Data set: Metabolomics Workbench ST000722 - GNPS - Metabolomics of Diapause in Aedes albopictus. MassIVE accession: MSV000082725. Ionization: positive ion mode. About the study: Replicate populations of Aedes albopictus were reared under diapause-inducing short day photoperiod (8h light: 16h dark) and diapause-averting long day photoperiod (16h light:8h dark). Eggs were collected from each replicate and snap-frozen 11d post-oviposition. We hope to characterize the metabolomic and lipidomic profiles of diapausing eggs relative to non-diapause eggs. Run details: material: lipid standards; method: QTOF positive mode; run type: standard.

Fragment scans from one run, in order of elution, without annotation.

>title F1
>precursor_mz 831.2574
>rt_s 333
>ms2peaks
	71.0630 12
	293.0979 1
	413.2593 12
	694.3674 2
	831.2450 100
//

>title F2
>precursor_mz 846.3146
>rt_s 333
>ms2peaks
	88.0751 1
	88.0822 2
	88.1134 7
	391.2850 4
	584.9811 7
	673.0588 1
	751.1111 13
	846.3027 100
//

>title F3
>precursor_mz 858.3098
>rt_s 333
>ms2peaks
	83.0830 3
	97.0749 2
	100.1125 9
	135.0598 3
	281.0496 3
	353.0414 2
	460.9454 1
	522.9482 1
	534.9702 14
	596.9770 9
	673.0240 2
	673.0554 7
	685.0322 8
	685.0561 8
	798.1346 2
	858.3125 100
//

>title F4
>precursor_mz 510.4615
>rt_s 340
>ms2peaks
	59.0633 16
	88.1159 1
	104.1083 1
	118.1261 1
	177.0990 1
	184.0858 2
	195.1013 1
	197.1599 1
	223.0985 1
	279.1614 1
	450.2469 1
	452.3788 1
	452.4023 2
	469.3259 11
	469.3510 3
	475.4748 2
	492.3944 1
	493.4109 3
	493.4543 4
	510.4616 100
//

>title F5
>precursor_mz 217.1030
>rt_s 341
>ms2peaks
	59.0659 2
	69.0699 1
	98.9760 20
	127.1073 1
	132.9907 1
	139.0246 3
	147.0932 4
	157.0183 8
	157.0993 2
	158.0110 13
	159.0152 2
	172.1139 2
	173.0920 2
	199.0839 1
	199.1676 1
	200.0929 4
	200.1218 3
	217.1049 100
//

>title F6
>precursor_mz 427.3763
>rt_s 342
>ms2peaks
	71.0873 2
	81.0728 5
	121.0985 6
	139.1086 12
	149.0158 2
	157.1218 2
	185.1163 74
	203.1326 12
	288.8402 2
	295.1603 3
	297.2262 2
	297.2440 4
	315.2410 6
	315.2651 6
	367.1093 5
	395.3312 4
	410.4000 15
	410.4222 3
	427.3745 100
//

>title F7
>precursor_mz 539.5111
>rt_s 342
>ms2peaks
	59.0625 10
	88.1126 36
	149.0956 3
	179.0965 1
	182.1158 2
	191.0973 2
	191.1187 2
	207.0341 7
	224.0612 3
	235.0961 3
	261.1128 19
	261.1266 4
	281.0484 1
	282.0450 4
	283.0383 1
	301.1249 2
	301.1494 1
	405.2355 1
	452.3990 6
	452.4157 2
	479.4160 1
	506.1010 3
	521.4536 1
	522.1548 2
	522.3989 7
	522.4189 11
	522.4644 2
	539.5104 100
//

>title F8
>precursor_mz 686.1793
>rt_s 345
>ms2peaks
	207.0322 4
	223.0631 9
	266.9985 14
	281.0512 20
	297.0822 6
	341.0190 9
	355.0703 88
	371.1014 70
	373.0806 3
	391.2842 3
	429.0890 14
	445.1193 8
	686.1821 100
//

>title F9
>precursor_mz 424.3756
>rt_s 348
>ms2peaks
	59.0611 4
	172.0991 29
	407.3271 24
	424.3778 100
//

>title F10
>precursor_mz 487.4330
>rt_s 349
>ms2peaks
	57.0708 10
	71.0870 12
	73.0325 2
	85.1007 7
	86.1047 4
	97.0784 3
	99.1147 6
	101.0227 4
	155.1739 5
	169.1907 6
	170.1947 6
	199.0959 16
	200.1030 11
	209.0751 6
	253.2875 23
	254.2931 32
	301.1376 5
	353.3046 14
	354.3107 45
	452.3475 4
	469.4119 4
	470.3918 100
//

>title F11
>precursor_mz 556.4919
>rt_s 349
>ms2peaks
	88.1130 47
	177.1093 4
	251.0907 1
	302.1500 2
	444.2625 2
	444.2867 2
	474.3835 1
	496.2279 1
	507.4442 2
	521.1434 2
	539.4142 2
	539.4446 2
	539.4742 2
	554.7308 2
	556.4912 100
//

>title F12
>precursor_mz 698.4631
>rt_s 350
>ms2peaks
	88.1133 7
	119.0861 3
	267.2667 3
	301.1372 2
	309.1304 1
	413.3262 7
	529.3975 3
	529.4212 2
	547.3716 2
	547.3984 11
	547.4250 1
	569.3378 1
	611.3521 1
	645.4870 1
	681.4166 2
	681.4433 5
	681.4762 14
	698.4733 100
//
